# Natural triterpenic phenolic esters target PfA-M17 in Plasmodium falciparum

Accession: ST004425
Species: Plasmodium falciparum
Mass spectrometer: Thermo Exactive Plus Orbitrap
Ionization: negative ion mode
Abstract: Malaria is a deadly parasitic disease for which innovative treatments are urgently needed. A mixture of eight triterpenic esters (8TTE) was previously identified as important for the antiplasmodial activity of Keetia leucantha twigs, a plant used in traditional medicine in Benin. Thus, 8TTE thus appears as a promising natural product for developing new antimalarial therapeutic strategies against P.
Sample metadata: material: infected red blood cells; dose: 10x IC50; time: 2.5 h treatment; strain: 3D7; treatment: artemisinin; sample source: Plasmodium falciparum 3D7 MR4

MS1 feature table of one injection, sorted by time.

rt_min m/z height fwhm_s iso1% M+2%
16.41 461.287 1.0e6 5 21 -
16.42 420.260 5.0e6 6 22 3
16.43 476.370 2.0e6 9 25 4
16.43 359.124 1.9e6 6 21 -
16.43 404.265 1.3e6 10 23 -
16.45 306.192 1.7e6 9 17 -
16.45 763.362 1.0e6 7 38 8
16.45 350.218 1.0e6 10 20 -
16.45 501.335 7.7e5 6 27 -
16.45 381.178 6.4e5 6 39 -
16.45 402.249 6.1e5 12 23 -
16.46 282.147 5.0e6 10 13 32
16.46 270.243 2.0e6 8 18 -
16.46 336.202 5.6e5 10 - -
16.47 431.276 1.6e6 6 25 3
16.51 447.307 1.7e6 6 26 3
16.52 510.558 8.6e5 9 49 -
16.52 315.228 5.9e5 13 16 -
16.53 628.648 1.5e6 9 67 -
16.53 387.286 1.3e6 14 21 -
16.53 263.153 1.2e6 8 13 33
16.54 314.197 2.1e6 8 18 -
16.56 302.160 7.2e5 9 16 -
16.58 892.404 2.8e6 7 46 12
16.58 286.202 7.1e5 9 19 -
16.58 296.223 6.7e5 8 17 -
16.59 459.344 5.9e5 12 - -
16.60 259.166 2.2e6 10 14 -
16.60 275.169 7.3e5 9 5 -
16.61 299.234 6.7e5 13 18 -
16.62 295.142 5.7e5 13 - -
16.63 335.210 1.6e6 10 18 31
16.64 344.244 6.3e5 10 19 14
16.65 278.176 1.1e6 7 17 -
16.72 600.495 6.8e5 8 37 8
16.73 528.437 8.9e5 8 30 5
16.74 547.432 2.9e6 9 31 6
16.74 432.180 2.1e6 6 19 4
16.75 299.270 1.9e6 8 6 5
16.75 465.696 6.8e5 6 45 -
16.76 359.291 5.4e6 8 21 2
16.76 459.307 2.1e6 7 25 3
16.76 401.338 1.5e6 31 25 3
16.76 512.370 5.5e5 7 29 10
16.77 272.186 1.5e6 10 16 -
16.77 302.196 1.4e6 12 16 -
16.77 425.265 8.1e5 5 23 -
16.77 513.390 8.0e5 6 32 -
16.77 636.197 7.8e5 6 32 -
16.77 362.271 7.7e5 9 18 22
16.78 545.416 7.3e5 7 31 -
16.79 457.291 8.9e5 6 25 -
16.80 441.296 6.5e5 7 25 -
16.81 343.260 2.7e6 16 19 2
16.82 289.165 1.7e6 13 16 -
16.82 270.207 9.1e5 16 15 -
16.82 250.181 7.0e5 7 16 -
16.85 261.134 3.7e6 7 14 -
16.85 294.111 6.6e5 6 12 34
16.87 260.186 9.5e5 9 13 -
16.89 533.416 6.3e5 7 33 -
16.91 559.395 7.8e5 14 32 6
16.92 284.186 2.3e6 9 16 -
16.93 405.282 7.0e5 7 14 -
16.96 601.515 2.3e6 6 36 8
16.96 527.406 5.3e5 6 33 -
16.97 286.166 2.0e6 8 15 -
16.97 445.364 8.0e5 8 29 -
16.97 314.270 6.3e5 7 17 -
16.99 459.380 5.0e6 7 27 4
16.99 544.432 8.7e5 6 31 -
17.00 300.245 9.0e5 8 - -
17.00 301.176 6.8e5 8 16 -
17.00 300.262 7.6e5 8 19 -
17.00 303.191 7.3e5 12 16 -
17.02 423.322 1.6e6 7 28 3
17.04 258.134 4.7e6 7 13 1
17.04 397.306 3.1e6 16 24 3
17.04 284.259 9.5e5 10 21 -
17.06 529.421 3.2e6 8 30 6
17.06 493.364 9.5e5 6 30 4
17.06 487.302 7.7e5 6 26 -
17.08 387.286 1.9e6 8 22 3
17.09 430.372 1.6e6 12 - -
17.10 316.212 2.7e6 11 19 -
17.10 264.137 1.9e6 12 12 35
17.10 252.196 9.8e5 7 19 -
17.10 388.270 7.1e5 14 25 -
17.11 457.328 8.4e5 7 28 -
17.12 288.173 6.6e5 5 26 -
17.13 288.189 5.5e5 6 - -
17.14 332.261 2.1e6 12 18 4
17.16 513.390 3.7e6 8 31 5
17.17 443.348 1.9e6 10 27 4
17.17 318.191 7.1e5 10 18 12
17.18 531.401 7.9e5 9 28 6
17.19 383.291 7.9e5 22 23 -
17.19 279.171 5.4e5 8 17 -
17.20 492.380 7.0e5 6 31 -
17.22 483.416 8.5e5 6 29 -
17.22 289.212 5.8e5 18 15 -
17.24 497.396 1.5e6 6 32 5
17.24 300.218 8.6e5 9 19 -
17.24 513.426 5.3e5 6 27 -
17.25 262.166 5.4e5 7 - -
17.27 302.160 1.6e6 7 16 -
17.29 290.160 6.3e5 7 16 -
17.30 256.155 4.4e6 7 15 -
17.30 412.270 5.4e5 7 26 -
17.31 425.302 2.4e6 6 25 3
17.31 420.286 1.1e6 6 24 -
17.31 375.278 8.6e5 13 23 33
17.32 441.296 5.3e6 6 24 3
17.32 399.322 3.7e6 12 22 2
17.32 371.255 1.7e6 6 22 -
17.32 529.012 1.6e6 5 22 4
17.32 427.281 1.5e6 5 24 -
17.32 767.393 6.7e5 4 43 8
17.32 318.153 6.0e5 6 13 -
17.32 339.301 5.4e5 14 - -
17.33 425.265 3.2e6 5 24 3
17.33 552.438 1.9e6 6 33 5
17.33 459.307 1.9e6 7 23 4
17.33 627.640 9.9e5 7 73 -
17.33 512.370 5.8e5 7 30 -
17.35 260.150 1.8e6 6 12 -
17.36 545.344 2.7e6 5 31 5
17.37 422.302 1.6e6 5 25 -
17.38 368.184 1.0e6 7 20 31
17.38 392.229 6.6e5 6 22 -
17.39 332.208 3.0e6 7 17 -
17.39 260.186 7.3e5 8 16 -
17.41 350.920 2.8e6 169 - -
17.42 278.176 2.2e6 6 18 -
17.42 338.197 2.1e6 7 19 -
17.43 353.281 4.2e6 6 21 2
17.45 284.259 1.5e6 8 18 -
17.46 296.186 1.8e6 9 17 -
17.47 314.197 3.1e6 7 17 -
17.48 258.171 2.7e6 7 14 -
17.50 385.307 1.7e6 12 23 -
17.50 428.312 1.0e6 7 25 -
17.50 266.212 9.9e5 6 18 -
17.52 429.369 1.7e6 6 27 -
17.52 457.401 7.3e5 7 30 -
17.53 332.261 3.6e6 6 17 4
17.53 331.264 8.3e5 6 14 71
17.53 355.223 6.9e5 14 22 -
17.53 433.356 6.1e5 6 29 33
17.53 302.233 5.5e5 10 18 -
17.53 485.432 1.2e6 5 33 -
17.53 356.207 8.8e5 7 21 -
17.54 499.411 4.5e6 5 31 4
17.54 284.187 4.4e6 6 16 -
17.54 310.238 6.3e5 7 21 -
17.55 316.212 4.0e6 8 18 -
17.55 351.265 2.3e6 6 19 -
17.55 264.137 1.0e6 7 13 32
17.55 443.349 6.8e5 7 27 -
17.56 270.208 1.9e6 10 17 -
17.57 457.328 1.2e6 5 25 -
17.58 282.244 2.3e6 6 19 -
17.59 253.155 1.0e6 5 12 -
17.62 458.276 6.6e5 5 24 -
17.64 316.176 1.6e6 7 16 -
17.64 516.390 6.1e5 5 29 -
17.65 302.160 1.1e6 7 16 -
17.65 278.116 9.9e5 6 12 31
17.65 304.176 7.0e5 16 15 -
17.66 292.176 3.0e6 6 12 -
17.66 543.401 1.9e6 5 30 5
17.66 529.422 1.2e6 6 30 -
17.66 601.515 1.0e6 4 38 -
17.66 362.272 6.9e5 6 19 16
17.67 547.432 1.0e6 6 33 -
17.67 406.278 9.6e5 6 16 -
17.67 459.380 8.3e5 5 25 -
17.67 358.259 6.8e5 6 20 -
17.67 612.652 6.5e5 7 65 -
17.67 533.416 5.5e5 5 35 -
17.68 306.192 2.9e6 17 - -
17.68 296.259 6.5e5 5 17 -
17.69 545.417 8.4e5 6 32 -
17.69 286.166 1.5e6 13 16 -
17.70 353.281 4.0e6 7 23 -
17.71 527.406 2.0e6 4 33 -
17.72 469.291 4.0e6 6 25 -
17.72 286.202 2.8e6 12 15 4
17.72 457.328 2.1e6 5 26 -
17.72 258.171 1.8e6 8 14 -
17.72 300.218 1.3e6 7 18 -
17.72 441.333 1.1e6 6 27 -
17.72 566.453 5.6e5 8 31 -
17.72 522.354 5.5e5 8 39 -
17.73 473.322 4.0e6 8 27 4
17.73 425.302 7.6e5 6 29 -
17.73 436.318 6.6e5 7 27 -
17.73 467.312 5.9e5 7 24 -
17.73 454.327 5.9e5 7 31 -
17.73 402.249 5.6e5 12 - -
17.74 385.270 3.6e6 8 22 -
17.74 308.147 1.8e6 7 17 -
17.74 423.286 1.7e6 6 24 -
17.74 580.432 9.6e5 4 34 -
17.74 400.234 9.4e5 9 25 -
17.74 526.385 9.3e5 12 - -
17.74 469.328 8.8e5 7 22 31
17.74 470.323 8.0e5 6 35 -
17.74 540.365 5.5e5 7 32 -
17.75 288.162 3.7e6 6 - -
17.75 475.278 2.3e6 6 28 -
17.75 331.173 1.3e6 8 - -
17.75 424.091 1.2e6 7 14 -
17.75 513.354 9.5e5 6 29 -
17.75 497.323 6.9e5 7 25 47
17.75 413.349 6.3e5 6 - -
17.75 372.902 6.0e5 178 - -
17.75 564.437 5.5e5 7 35 -
17.76 441.297 1.8e6 7 26 -
17.76 525.354 1.5e6 10 27 10
17.76 260.150 1.5e6 6 15 -
17.76 515.333 1.0e6 8 28 -
17.76 262.121 9.3e5 6 13 38
17.76 287.166 8.0e5 7 13 -
17.76 386.255 7.9e5 8 - -
17.76 495.307 6.7e5 6 36 -
17.78 456.344 2.2e6 6 28 -
17.80 332.170 4.3e6 8 10 -
17.80 491.312 1.2e6 5 30 -
17.80 438.286 6.5e5 8 22 -
17.81 308.127 3.9e6 6 14 31
17.81 271.155 1.9e6 7 19 102
17.81 270.134 1.3e6 5 14 11
17.81 483.307 1.0e6 6 25 -
17.81 264.160 1.0e6 6 15 -
17.81 481.328 7.0e5 6 25 -
17.81 559.359 6.0e5 8 - -
17.81 368.244 5.4e5 10 - -
17.82 434.302 1.3e6 6 29 -
17.82 468.344 1.1e6 6 27 -
17.82 324.181 1.0e6 6 18 -
17.82 502.349 8.5e5 4 26 -
17.83 432.260 6.3e5 6 - -
17.84 431.149 7.1e5 12 - -
17.84 486.271 7.3e5 5 27 -
17.84 510.390 6.7e5 7 29 -
17.85 571.359 1.9e6 5 30 -
17.85 488.286 7.5e5 7 25 -
17.87 459.307 1.2e6 15 - -
17.87 597.412 9.1e5 5 33 -
17.88 255.123 2.1e6 5 15 -
17.89 282.244 1.1e6 6 19 -
17.90 343.260 3.0e6 12 20 -
17.90 573.411 2.0e6 6 31 -
17.91 533.416 1.3e6 4 34 -
17.91 362.271 9.7e5 6 17 -
17.91 406.278 9.5e5 6 21 -
17.91 547.432 8.8e5 5 28 -
17.91 599.463 7.1e5 6 32 -
17.91 459.380 6.2e5 8 32 -
17.91 545.416 5.4e5 6 - -
17.92 529.421 1.8e6 12 33 -
17.92 601.515 9.9e5 4 35 -
17.93 543.401 2.3e6 5 34 -
17.93 509.431 1.2e6 4 29 -
17.93 460.364 7.9e5 8 32 -
17.93 584.500 7.5e5 9 43 -
17.93 254.176 6.9e5 13 - -
17.93 351.032 6.7e5 4 - -
17.94 517.421 5.5e6 6 30 5
17.94 585.520 2.9e6 5 38 9
17.94 395.291 2.3e6 7 22 -
17.94 541.349 1.9e6 7 30 -
17.94 515.296 1.7e6 8 27 -
17.94 389.287 1.1e6 8 20 39
17.94 475.302 9.4e5 6 29 -
17.94 499.447 8.8e5 8 27 -
17.94 348.164 6.3e5 7 - -
17.95 511.411 4.9e6 6 31 -
17.95 557.416 3.0e6 6 34 7
17.95 514.410 1.7e6 6 28 -
17.95 353.048 1.4e6 5 18 -
17.95 285.253 8.2e5 6 - -
17.95 458.348 6.3e5 8 34 -
17.95 496.400 6.1e5 5 25 -
17.96 266.176 5.3e6 6 16 -
17.96 443.385 4.2e6 8 28 3
17.96 390.284 2.4e6 8 17 -
17.96 531.437 2.1e6 8 - -
17.96 399.358 1.5e6 7 - -
17.96 301.212 1.5e6 7 15 -
17.96 289.165 1.3e6 9 18 -
17.96 526.458 1.2e6 6 35 -
17.96 320.235 1.0e6 6 17 29
17.96 499.411 8.9e5 11 35 -
17.96 487.302 8.5e5 8 29 -
17.96 360.292 5.9e5 7 - -
17.96 380.247 5.9e5 7 - -
17.97 527.406 5.0e6 6 33 4
17.97 485.286 5.0e6 5 25 4
17.97 344.280 1.9e6 9 - -
17.97 366.262 1.5e6 8 - -
17.97 483.307 1.2e6 6 25 -
17.97 591.507 9.2e5 6 51 -
17.97 568.505 9.1e5 7 38 -
17.97 583.468 6.6e5 9 - -
17.97 285.269 5.8e5 7 - -
17.97 326.233 5.6e5 7 - -
17.97 482.205 5.4e5 8 - -
17.98 344.207 1.0e6 8 23 -
17.98 489.317 8.0e5 8 - -
17.98 486.318 5.6e5 5 - -
17.99 497.432 3.6e6 10 31 5
17.99 514.458 3.0e6 6 34 6
17.99 384.239 1.7e6 4 19 -
17.99 282.172 1.6e6 6 14 -
17.99 555.437 9.3e5 6 36 -
17.99 528.437 8.9e5 6 37 -
17.99 348.272 7.9e5 8 - -
17.99 500.333 7.4e5 7 34 -
17.99 532.440 6.6e5 8 - -
17.99 252.196 6.4e5 6 - -
17.99 289.212 4.2e6 7 15 -
17.99 542.453 2.6e6 6 38 6
17.99 653.558 1.1e6 5 38 -
17.99 360.239 7.4e5 7 - -
17.99 501.318 7.2e5 6 28 -
17.99 302.160 7.0e5 7 - -
17.99 453.442 6.8e5 6 36 -
17.99 357.275 6.6e5 5 - -
17.99 357.239 6.1e5 15 - -
17.99 635.655 5.7e5 8 88 -
18.00 543.437 1.5e6 6 34 -
18.00 492.416 1.2e6 7 31 -
18.02 428.312 5.3e6 6 26 3
18.02 466.292 2.7e6 5 25 -
18.02 511.338 1.1e6 5 28 -
18.02 345.239 5.4e5 7 - -
18.03 312.181 5.2e6 6 19 -
18.03 553.458 2.9e6 5 35 7
18.03 485.323 2.6e6 5 28 -
18.03 257.187 2.3e6 6 14 -
18.03 508.411 1.7e6 6 28 -
18.03 318.191 1.4e6 7 18 -
18.03 340.249 7.8e5 6 24 -
18.03 409.307 6.0e5 7 - -
18.03 524.406 5.6e5 6 - -
18.04 268.191 4.9e6 5 17 -
18.04 356.244 4.7e6 5 22 -
18.04 328.212 3.8e6 6 19 -
18.04 527.442 2.5e6 4 28 -
18.04 457.400 5.3e5 11 - -
18.05 466.328 2.3e6 4 26 -
18.05 485.359 1.9e6 3 34 -
18.05 511.374 1.2e6 4 28 -
18.06 565.458 1.9e6 4 36 -
18.06 264.137 1.5e6 5 14 31
18.06 447.297 9.0e5 4 26 -
18.06 601.443 8.6e5 3 31 -
18.06 524.370 7.8e5 13 29 -
18.06 582.411 7.0e5 4 36 -
18.06 284.151 7.0e5 6 - -
18.06 388.270 6.7e5 4 - -
18.06 278.153 6.7e5 4 - -
18.06 523.374 6.7e5 3 - -
18.06 331.223 5.7e5 15 - -
18.07 316.212 5.0e6 6 17 -
18.07 457.328 1.4e6 4 23 -
18.07 529.385 1.1e6 4 30 -
18.07 452.313 6.6e5 4 - -
18.08 275.186 6.7e5 6 - -
18.09 284.224 2.3e6 6 16 -
18.10 495.343 3.6e6 4 28 -
18.10 439.318 3.4e6 4 25 -
18.10 527.369 1.4e6 5 31 -
18.10 310.166 1.1e6 5 18 -
18.10 434.302 1.0e6 8 32 -
18.10 301.176 8.5e5 6 - -
18.10 456.343 6.2e5 16 23 -
18.11 469.291 2.0e6 7 24 -
18.11 483.307 1.0e6 11 31 -
18.11 459.307 9.4e5 10 23 -
18.11 331.173 8.2e5 12 - -
18.11 365.244 7.3e5 6 24 -
18.11 522.354 7.1e5 11 34 -
18.11 497.323 6.5e5 8 29 -
18.12 525.354 3.3e6 8 27 5
18.12 500.306 7.7e5 8 - -
18.12 386.254 7.7e5 20 18 -
18.12 454.282 6.3e5 4 - -
18.13 308.147 1.6e6 8 19 -
18.13 465.296 9.7e5 4 - -
18.13 556.359 7.7e5 8 - -
18.13 288.162 5.7e5 8 - -
18.14 262.121 8.9e5 8 - -
18.14 413.351 6.2e5 7 - -
18.14 475.278 4.1e6 6 30 -
18.14 499.302 2.3e6 8 - -
18.14 253.192 1.5e6 7 15 -
18.14 480.344 9.7e5 6 31 -
